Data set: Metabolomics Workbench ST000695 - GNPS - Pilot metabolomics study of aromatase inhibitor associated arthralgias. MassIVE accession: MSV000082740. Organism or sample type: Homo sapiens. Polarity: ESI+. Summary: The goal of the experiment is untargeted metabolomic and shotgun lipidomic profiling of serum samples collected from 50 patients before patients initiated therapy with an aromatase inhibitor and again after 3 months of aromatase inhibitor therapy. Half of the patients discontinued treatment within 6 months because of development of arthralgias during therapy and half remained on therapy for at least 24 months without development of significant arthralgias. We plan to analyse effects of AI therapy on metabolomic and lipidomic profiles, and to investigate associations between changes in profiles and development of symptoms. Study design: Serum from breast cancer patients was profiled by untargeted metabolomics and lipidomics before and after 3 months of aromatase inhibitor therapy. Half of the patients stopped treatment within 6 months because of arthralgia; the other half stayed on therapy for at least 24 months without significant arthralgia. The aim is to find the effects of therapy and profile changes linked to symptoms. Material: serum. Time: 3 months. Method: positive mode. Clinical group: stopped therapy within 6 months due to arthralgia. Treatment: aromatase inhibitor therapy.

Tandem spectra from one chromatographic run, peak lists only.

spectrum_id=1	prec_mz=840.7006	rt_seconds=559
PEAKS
823.742  192, 823.647  71, 805.724  149
793.552  86, 782.557  126, 780.590  286
778.581  78, 775.546  83, 763.502  103
579.525  80, 577.512  350, 567.480  155
552.500  85, 551.496  402, 549.484  1000
545.446  114, 523.471  713, 521.458  147
$$$$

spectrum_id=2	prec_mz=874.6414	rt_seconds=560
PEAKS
874.650  868, 857.751  17, 857.731  11
857.700  16, 856.790  13, 680.616  1000
615.489  16, 601.517  37, 601.482  10
589.465  14, 577.481  40, 575.467  43
217.018  452, 195.035  17
$$$$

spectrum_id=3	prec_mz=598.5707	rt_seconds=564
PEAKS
598.575  623, 581.539  28, 325.310  690
297.279  1000
$$$$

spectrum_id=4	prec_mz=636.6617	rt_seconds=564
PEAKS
636.662  1000, 634.617  6, 619.644  16
619.606  10, 619.545  5, 618.651  299
616.653  7, 601.528  19, 601.510  19
562.603  23, 556.444  7, 368.386  103
337.273  5, 296.324  6, 286.310  35
268.298  199
$$$$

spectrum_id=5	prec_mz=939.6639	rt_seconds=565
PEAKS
939.658  900, 922.807  78, 922.739  91
922.689  38, 904.793  61, 904.752  91
881.740  118, 640.625  46, 640.492  56
626.504  102, 625.516  52, 622.547  51
620.531  111, 619.537  52, 602.516  49
592.501  66, 195.035  1000, 116.968  71
$$$$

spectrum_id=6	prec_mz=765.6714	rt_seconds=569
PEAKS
765.671  1000, 680.621  152, 606.539  21
605.522  31, 580.528  100, 579.504  20
578.517  31, 577.503  34, 576.519  34
551.491  27, 492.409  25, 491.406  19
490.395  56, 468.413  43, 467.400  40
466.388  92, 59.067  16, 59.063  22
$$$$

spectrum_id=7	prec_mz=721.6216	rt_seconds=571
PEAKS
721.622  1000, 580.526  185, 580.510  27
579.543  55, 184.078  31, 59.063  84
$$$$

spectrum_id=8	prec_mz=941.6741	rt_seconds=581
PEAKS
941.680  893, 924.746  35, 883.693  23
795.617  32, 791.686  20, 769.617  33
644.476  40, 642.521  47, 640.484  24
639.502  18, 619.533  18, 619.470  14
606.538  14, 604.533  28, 602.514  18
195.035  1000, 134.979  19, 116.967  38
$$$$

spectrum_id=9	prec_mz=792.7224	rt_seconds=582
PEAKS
775.667  435, 603.521  715, 602.518  458
577.509  394, 576.507  278, 575.496  429
574.490  261, 549.474  299, 547.462  443
546.458  311, 521.446  293, 519.430  368
518.426  378, 495.429  844, 494.424  908
493.414  1000, 492.412  667, 491.406  263
$$$$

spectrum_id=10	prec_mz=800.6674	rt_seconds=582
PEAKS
800.668  1000, 798.117  7, 782.734  31
782.659  7, 600.495  6, 577.513  475
562.521  9, 549.495  26, 527.443  13
527.406  138, 527.376  6, 520.483  11
501.392  117, 492.412  18, 184.075  47
161.133  23
$$$$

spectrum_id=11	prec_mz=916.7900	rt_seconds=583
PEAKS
916.785  1000, 899.761  177, 881.749  28
773.624  15, 623.493  7, 621.482  16
619.527  99, 617.509  563, 615.495  50
605.545  7, 603.531  265, 601.515  90
599.497  24, 597.482  26, 595.465  20
571.465  19, 339.288  6, 279.231  9
$$$$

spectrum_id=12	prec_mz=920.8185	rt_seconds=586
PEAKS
920.812  1000, 903.792  128, 885.783  369
867.772  20, 621.531  159, 620.527  117
619.522  51, 605.543  270, 604.531  62
603.530  910, 601.515  227, 575.498  17
339.285  16
$$$$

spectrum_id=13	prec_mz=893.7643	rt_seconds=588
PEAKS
893.753  1000, 876.709  90, 620.528  218
619.525  89, 600.502  20, 598.488  56
597.483  32, 596.472  32, 595.468  18
594.512  146, 593.512  60, 592.502  21
578.517  119, 577.514  64, 574.490  35
573.488  24, 572.472  33, 571.471  18
$$$$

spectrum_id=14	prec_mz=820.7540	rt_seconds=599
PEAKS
803.699  484, 603.521  391, 602.519  164
577.507  467, 576.503  338, 575.493  746
574.489  549, 549.476  569, 548.474  509
547.462  863, 546.458  658, 545.453  165
525.478  309, 524.474  321, 523.462  1000
522.459  926, 521.450  631, 520.441  419
$$$$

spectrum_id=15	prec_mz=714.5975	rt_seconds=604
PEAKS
714.598  498, 540.477  31, 479.452  11
385.344  107, 369.351  1000, 367.335  121
287.271  13, 285.251  12, 273.250  14
259.249  12, 257.227  14, 247.242  16
243.210  43, 229.192  13, 203.180  15
189.169  14, 161.133  35, 147.117  25
$$$$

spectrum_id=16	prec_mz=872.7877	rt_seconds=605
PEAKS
869.960  48, 855.729  953, 837.715  137
603.519  59, 602.517  47, 601.507  395
600.503  314, 599.493  723, 598.488  541
597.484  137, 577.507  715, 576.504  674
575.494  1000, 574.488  778, 573.482  383
572.472  143, 262.224  44, 261.221  55
$$$$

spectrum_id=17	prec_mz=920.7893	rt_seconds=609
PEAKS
917.800  22, 903.739  235, 649.513  36
647.499  273, 625.515  38, 623.499  252
621.538  30, 621.485  61, 619.524  56
605.546  38, 601.513  77, 599.499  170
575.501  1000, 573.482  57, 337.274  26
313.274  39, 311.238  56, 293.227  25
$$$$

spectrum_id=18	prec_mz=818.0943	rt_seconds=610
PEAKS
800.778  427, 800.762  836, 799.693  427
799.673  1000, 782.738  633, 782.706  826
759.535  249, 577.491  73, 575.505  72
549.487  141, 518.531  344, 186.079  371
185.078  369, 184.074  523, 125.000  67
98.984  90
$$$$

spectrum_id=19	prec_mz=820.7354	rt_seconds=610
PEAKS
820.731  549, 818.101  61, 803.707  132
785.696  28, 603.532  316, 577.514  454
575.498  899, 549.483  777, 547.467  1000
523.467  827, 521.452  828, 519.438  34
313.273  32, 285.242  24, 265.251  28
263.236  59, 239.237  30, 211.205  31
$$$$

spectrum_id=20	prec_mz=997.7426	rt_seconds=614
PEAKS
997.731  830, 980.671  12, 955.725  19
937.720  38, 877.727  14, 851.715  13
847.750  17, 650.535  10, 575.507  10
573.483  13, 195.036  1000, 143.120  12
116.969  45
$$$$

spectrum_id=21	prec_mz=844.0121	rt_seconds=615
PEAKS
826.756  395, 785.600  769, 785.568  769
589.488  1000, 548.478  321, 544.545  961
544.517  641, 184.071  745, 135.114  319
$$$$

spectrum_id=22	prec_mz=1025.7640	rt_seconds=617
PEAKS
1025.756  1000, 1008.674  22, 965.709  17
943.706  29, 877.718  60, 852.709  12
851.693  20, 769.642  11, 197.039  26
196.040  169, 195.036  838, 184.074  53
144.101  18, 117.971  14, 116.969  49
$$$$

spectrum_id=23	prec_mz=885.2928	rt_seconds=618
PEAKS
885.285  716, 877.725  341, 867.732  256
866.826  1000, 625.514  148, 613.891  106
612.880  182, 611.499  90, 599.503  202
597.481  133, 589.521  107, 587.497  268
586.586  199, 585.487  152, 581.836  231
580.825  367, 563.498  535, 264.266  168
$$$$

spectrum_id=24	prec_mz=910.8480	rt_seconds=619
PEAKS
893.752  374, 892.841  1000, 651.529  73
637.513  103, 625.517  213, 623.506  125
613.516  175, 612.602  161, 611.501  206
603.533  90, 601.515  166, 599.500  133
591.531  70, 589.516  812, 577.514  74
575.500  91, 563.499  141, 262.253  72
$$$$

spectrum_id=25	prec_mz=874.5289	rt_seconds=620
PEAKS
857.746  544, 856.742  112, 839.736  65
603.523  164, 602.519  171, 601.510  783
600.505  783, 599.502  231, 579.523  275
578.520  364, 577.510  942, 576.505  1000
575.497  649, 574.490  357, 573.485  125
553.510  35, 552.504  50, 263.236  35
$$$$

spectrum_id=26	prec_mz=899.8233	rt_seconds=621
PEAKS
896.891  65, 882.758  917, 864.749  132
628.534  49, 626.520  367, 625.516  159
604.536  482, 603.533  255, 602.519  1000
601.516  718, 600.504  954, 599.501  673
598.489  75, 578.521  147, 577.516  83
576.505  234, 575.501  137, 339.289  50
$$$$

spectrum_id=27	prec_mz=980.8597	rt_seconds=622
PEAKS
980.862  1000, 977.785  13, 963.816  13
945.910  9, 920.701  7, 822.770  9
822.751  13, 786.597  130, 640.491  7
626.510  11, 604.535  10, 601.518  11
600.508  14, 599.496  8, 577.523  9
549.496  10, 184.074  10, 100.114  83
$$$$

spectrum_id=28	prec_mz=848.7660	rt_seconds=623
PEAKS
848.760  444, 846.040  61, 831.738  163
813.726  23, 603.529  490, 577.512  736
577.069  34, 575.497  1000, 573.656  30
551.498  515, 549.482  975, 547.723  23
547.468  46, 313.273  44, 265.252  54
263.236  31, 239.236  43, 237.221  32
$$$$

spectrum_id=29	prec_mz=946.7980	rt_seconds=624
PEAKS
946.803  1000, 929.810  6, 929.777  15
911.843  12, 677.569  13, 675.560  36
673.538  24, 651.549  31, 649.538  116
647.521  142, 601.515  113, 599.498  8
589.515  8, 587.503  11, 577.525  6
573.481  42, 267.268  6, 239.236  16
$$$$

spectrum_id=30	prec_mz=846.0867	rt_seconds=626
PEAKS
828.803  711, 828.709  225, 827.694  841
787.607  547, 603.545  255, 600.499  716
599.513  637, 579.515  250, 577.520  1000
574.473  343, 573.487  560, 573.471  218
551.503  427, 549.478  838, 547.466  562
546.564  304, 546.458  243, 313.273  276
$$$$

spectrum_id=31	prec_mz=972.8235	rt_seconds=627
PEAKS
972.814  1000, 955.791  50, 955.707  6
699.548  13, 677.565  68, 675.550  121
673.535  57, 651.550  68, 649.525  6
603.519  5, 599.500  123, 413.323  6
339.290  6, 287.235  8, 267.267  29
261.223  6
$$$$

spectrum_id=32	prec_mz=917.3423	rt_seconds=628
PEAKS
917.339  888, 914.396  16, 614.893  78
613.889  724, 612.882  1000, 611.878  136
610.895  19
$$$$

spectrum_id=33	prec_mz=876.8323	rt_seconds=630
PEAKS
873.962  44, 859.762  292, 841.753  44
605.537  121, 604.535  96, 603.523  963
602.520  872, 601.517  281, 579.523  783
578.519  783, 577.508  1000, 576.504  845
575.501  354, 574.488  28, 313.273  20
265.250  25, 264.239  31, 263.237  34
$$$$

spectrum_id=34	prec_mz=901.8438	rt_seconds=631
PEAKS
898.909  65, 884.774  568, 866.765  94
628.536  222, 627.533  97, 606.549  73
604.534  756, 603.532  590, 602.518  1000
601.515  793, 600.506  260, 599.502  133
578.521  176, 577.517  101, 576.504  34
339.289  52, 265.252  43, 263.237  45
$$$$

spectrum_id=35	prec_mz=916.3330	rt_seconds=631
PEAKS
916.336  1000, 614.893  21, 613.890  198
612.885  540, 611.879  603, 610.870  54
604.534  13, 603.533  11, 602.517  15
601.517  13, 59.063  10
$$$$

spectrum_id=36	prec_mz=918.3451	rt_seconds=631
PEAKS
918.348  817, 614.896  156, 613.889  1000
612.885  172, 611.886  17
$$$$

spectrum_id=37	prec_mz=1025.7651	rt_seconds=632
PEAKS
1025.771  936, 1008.875  13, 1008.830  13
1008.713  20, 905.772  14, 879.739  24
875.790  44, 867.775  16, 867.729  15
726.559  13, 678.563  23, 652.536  21
603.544  14, 601.532  14, 601.507  13
195.036  1000, 134.981  19, 116.967  46
$$$$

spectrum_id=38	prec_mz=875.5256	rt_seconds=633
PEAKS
858.757  164, 857.752  35, 840.749  28
604.536  102, 603.531  78, 602.520  1000
601.517  909, 579.534  21, 578.520  845
577.516  837, 576.505  930, 575.501  903
574.489  28, 573.483  23, 339.290  23
313.274  27, 265.252  25, 263.236  38
$$$$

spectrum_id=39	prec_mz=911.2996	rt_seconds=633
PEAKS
911.304  1000, 905.753  144, 651.547  17
637.547  27, 623.507  9, 613.896  29
612.888  32, 611.873  100, 610.869  124
609.860  123, 609.484  10, 608.855  203
607.848  225, 606.845  195, 605.527  15
601.512  11, 537.492  30, 267.269  10
$$$$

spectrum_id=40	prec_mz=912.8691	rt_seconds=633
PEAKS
895.770  186, 894.858  1000, 639.528  84
632.634  153, 630.616  98, 625.514  159
615.533  111, 614.619  158, 613.517  176
611.877  58, 611.496  56, 609.864  90
608.860  106, 599.495  75, 591.530  626
589.514  59, 287.237  70, 264.270  126
$$$$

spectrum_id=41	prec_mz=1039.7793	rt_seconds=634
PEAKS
1039.783  1000, 1004.781  28, 986.749  34
959.717  27, 905.750  43, 881.741  13
867.720  13, 851.815  22, 851.783  13
850.776  15, 845.684  34, 677.578  146
675.548  193, 601.524  159, 267.271  32
195.036  782, 134.983  11, 116.968  41
$$$$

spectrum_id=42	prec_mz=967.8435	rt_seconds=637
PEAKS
967.834  1000, 931.699  40, 907.763  14
907.715  30, 885.791  18, 882.759  370
629.558  16, 627.557  12, 627.532  35
605.539  52, 603.540  48, 578.538  9
578.522  13, 577.514  22, 551.492  11
339.287  17, 134.076  12, 59.062  43
$$$$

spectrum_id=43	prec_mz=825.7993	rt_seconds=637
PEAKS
580.535  74, 579.529  35, 552.505  1000
551.501  522, 524.474  76, 523.469  47
239.237  12
$$$$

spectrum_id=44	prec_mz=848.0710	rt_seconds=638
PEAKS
830.798  192, 580.534  78, 576.518  168
576.501  230, 575.505  284, 574.490  403
573.482  333, 552.504  1000, 551.524  76
551.499  516, 550.486  207, 550.473  141
549.481  177, 548.519  76, 548.469  159
547.473  146, 524.476  84, 523.450  103
$$$$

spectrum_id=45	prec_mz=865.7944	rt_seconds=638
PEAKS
865.796  1000, 606.542  9, 605.545  9
594.545  6, 592.533  165, 591.529  88
579.533  6, 578.520  150, 577.516  77
566.520  176, 565.514  93, 564.504  25
563.504  10, 550.490  8, 59.063  22
$$$$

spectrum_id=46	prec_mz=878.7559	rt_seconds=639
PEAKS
875.981  36, 861.779  94, 607.554  24
606.551  21, 605.538  772, 604.536  765
603.533  269, 581.538  67, 580.534  68
579.522  929, 578.519  1000, 577.516  555
576.667  10, 576.505  86, 575.500  25
266.256  24, 265.253  29, 239.236  10
$$$$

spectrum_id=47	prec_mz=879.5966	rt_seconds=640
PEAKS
876.799  14, 862.778  33, 861.778  15
607.554  15, 606.542  414, 605.540  599
604.534  351, 603.530  137, 582.547  32
581.539  66, 580.528  583, 579.525  1000
578.519  644, 577.514  282, 576.506  46
575.500  49, 266.255  18, 265.251  26
$$$$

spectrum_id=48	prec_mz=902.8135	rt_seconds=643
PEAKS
902.809  659, 899.908  44, 885.786  188
867.774  23, 629.546  66, 605.544  421
605.136  12, 603.528  1000, 601.514  444
579.530  15, 577.515  31, 575.499  19
341.303  11, 339.287  45, 265.250  47
263.234  16, 247.240  12
$$$$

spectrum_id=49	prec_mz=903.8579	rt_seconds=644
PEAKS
900.906  41, 886.791  169, 868.775  21
630.549  42, 629.545  16, 606.549  321
605.548  169, 604.532  1000, 603.529  777
602.519  355, 601.516  188, 578.516  16
576.504  11, 340.289  15, 339.287  26
266.253  14, 265.250  30
$$$$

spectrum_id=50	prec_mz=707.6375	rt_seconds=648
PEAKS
707.639  1000, 705.378  39, 410.392  13
409.385  8, 369.358  36, 369.346  17
259.245  7, 59.944  7, 59.063  371
$$$$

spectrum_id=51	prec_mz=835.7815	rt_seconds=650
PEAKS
835.785  1000, 818.764  124, 818.733  93
579.530  290, 578.528  61, 576.514  130
575.495  94, 564.543  282, 563.541  136
562.526  698, 562.482  82, 561.522  238
551.501  164, 538.529  469, 537.519  199
536.511  201, 535.494  78, 369.352  63
$$$$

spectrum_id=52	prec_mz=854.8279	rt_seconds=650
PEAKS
609.570  21, 608.568  14, 581.539  1000
580.536  831, 579.531  237, 553.507  495
552.504  497, 551.500  161, 239.236  11
$$$$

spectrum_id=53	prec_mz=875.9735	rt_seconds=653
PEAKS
866.780  51, 858.778  98, 858.748  137
604.542  123, 602.630  56, 602.521  972
601.514  348, 593.559  60, 593.537  42
580.530  42, 579.531  683, 578.523  707
577.516  546, 576.505  1000, 575.506  475
565.521  64, 551.515  51, 253.251  71
$$$$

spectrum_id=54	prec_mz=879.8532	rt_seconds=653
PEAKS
876.987  40, 862.788  60, 608.563  26
607.564  12, 606.550  1000, 605.547  671
604.606  12, 580.533  938, 579.530  700
578.519  947, 577.516  706, 552.503  24
551.496  13, 341.305  10, 267.268  13
266.256  11, 265.253  22, 239.237  17
$$$$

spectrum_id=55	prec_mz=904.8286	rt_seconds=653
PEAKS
904.824  569, 901.919  56, 887.800  144
631.563  154, 607.559  246, 607.159  69
606.951  25, 606.807  21, 606.583  23
605.545  1000, 603.529  828, 601.598  23
577.516  106, 575.501  36, 341.304  30
339.289  32, 267.268  21, 265.252  60
$$$$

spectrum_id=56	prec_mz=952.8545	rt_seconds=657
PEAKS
952.845  1000, 949.792  6, 758.562  37
679.582  213, 651.551  250, 607.552  7
579.531  221, 339.292  8, 267.268  34
$$$$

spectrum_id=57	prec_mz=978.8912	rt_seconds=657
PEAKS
679.583  577, 677.567  1000, 605.547  714
339.290  24, 267.268  93
$$$$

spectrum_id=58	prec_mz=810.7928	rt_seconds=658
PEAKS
793.758  108, 750.580  59, 565.552  61
551.502  147, 537.521  1000, 523.465  12
509.490  23, 370.355  20, 369.344  25
184.072  55
$$$$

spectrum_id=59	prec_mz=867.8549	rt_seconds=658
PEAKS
865.031  21, 594.552  11, 580.535  1000
579.532  768, 578.677  17, 566.521  12
253.252  21
$$$$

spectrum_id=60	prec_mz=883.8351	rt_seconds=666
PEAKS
883.831  1000, 610.573  94, 609.571  110
608.566  56, 607.559  5, 582.542  146
581.540  198, 580.536  99, 579.532  31
553.508  7
$$$$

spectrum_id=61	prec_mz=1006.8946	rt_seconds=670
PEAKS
1006.896  1000, 812.651  10, 812.601  25
707.613  109, 705.598  57, 679.576  11
677.570  255, 661.617  19, 649.540  27
633.577  165, 605.549  26, 577.513  8
339.292  7, 295.304  6, 267.267  19
$$$$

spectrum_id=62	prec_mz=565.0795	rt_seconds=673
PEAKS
565.081  88, 371.052  1000, 353.041  25
329.006  137, 310.997  30, 268.949  21
195.036  207, 116.968  20
$$$$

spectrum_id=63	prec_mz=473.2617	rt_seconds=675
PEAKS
473.259  1000, 279.089  129, 237.081  528
195.035  514, 152.987  22, 134.978  33
116.968  79, 59.063  212
$$$$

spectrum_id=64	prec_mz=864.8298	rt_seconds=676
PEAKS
847.802  136, 782.569  10, 605.548  37
593.576  43, 591.567  1000, 579.531  58
577.517  247, 565.550  698, 563.537  220
551.506  14
$$$$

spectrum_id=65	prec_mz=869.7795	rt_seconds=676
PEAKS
811.594  33, 591.592  36, 582.541  824
581.538  1000, 580.533  485, 579.520  73
$$$$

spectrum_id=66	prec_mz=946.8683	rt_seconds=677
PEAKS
946.871  1000, 929.841  8, 675.625  32
673.610  59, 661.609  12, 659.580  10
649.604  80, 647.592  221, 645.579  27
633.578  9, 617.551  6, 613.883  7
605.551  11, 603.531  117, 589.513  15
577.516  16, 575.498  49, 547.468  8
$$$$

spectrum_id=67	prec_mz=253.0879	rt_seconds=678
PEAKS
253.088  122, 195.036  1000, 152.989  26
134.979  54, 116.968  656, 114.952  25
88.938  25, 59.063  447
$$$$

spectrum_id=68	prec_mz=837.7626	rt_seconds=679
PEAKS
837.766  1000, 778.612  14, 654.623  23
654.605  22, 605.557  14, 579.517  12
578.521  105, 577.518  66, 565.510  12
564.503  158, 563.503  73, 552.506  52
551.492  12, 550.503  21, 538.490  88
537.480  41, 184.071  21, 59.063  40
$$$$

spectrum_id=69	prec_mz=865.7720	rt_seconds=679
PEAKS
848.814  112, 848.774  65, 606.561  46
594.573  83, 592.566  1000, 591.564  308
591.529  112, 580.530  49, 579.545  71
578.521  354, 577.515  156, 566.557  476
566.517  195, 565.545  376, 564.544  197
564.509  67, 563.536  101, 59.063  159
$$$$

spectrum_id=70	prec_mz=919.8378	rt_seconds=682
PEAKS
919.836  1000, 635.593  9, 620.607  8
620.563  5, 619.570  5, 615.893  27
614.896  296, 613.889  148, 607.564  21
605.566  6, 370.348  11, 369.347  11
59.063  55
$$$$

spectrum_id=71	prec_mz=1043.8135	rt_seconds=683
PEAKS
1043.815  1000, 881.760  25, 849.679  14
237.087  18, 195.035  871, 152.992  10
116.969  31, 100.114  20
$$$$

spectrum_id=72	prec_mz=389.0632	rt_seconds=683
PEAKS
389.066  60, 371.053  224, 329.010  16
195.036  1000, 134.978  42, 116.968  253
$$$$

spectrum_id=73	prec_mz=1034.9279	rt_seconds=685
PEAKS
1034.930  1000, 1017.886  15, 1017.830  6
949.795  8, 872.772  39, 761.634  7
735.647  106, 677.567  260, 666.444  7
663.619  7, 661.610  186, 649.538  14
649.514  5, 381.292  5, 267.267  28
$$$$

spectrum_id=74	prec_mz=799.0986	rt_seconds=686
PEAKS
799.093  167, 605.081  215, 605.031  18
587.087  16, 587.057  20, 553.515  117
552.538  12, 552.506  100, 551.504  48
538.491  34, 525.477  231, 524.475  208
523.481  48, 523.461  46, 522.784  30
411.045  1000, 393.034  57, 217.018  667
$$$$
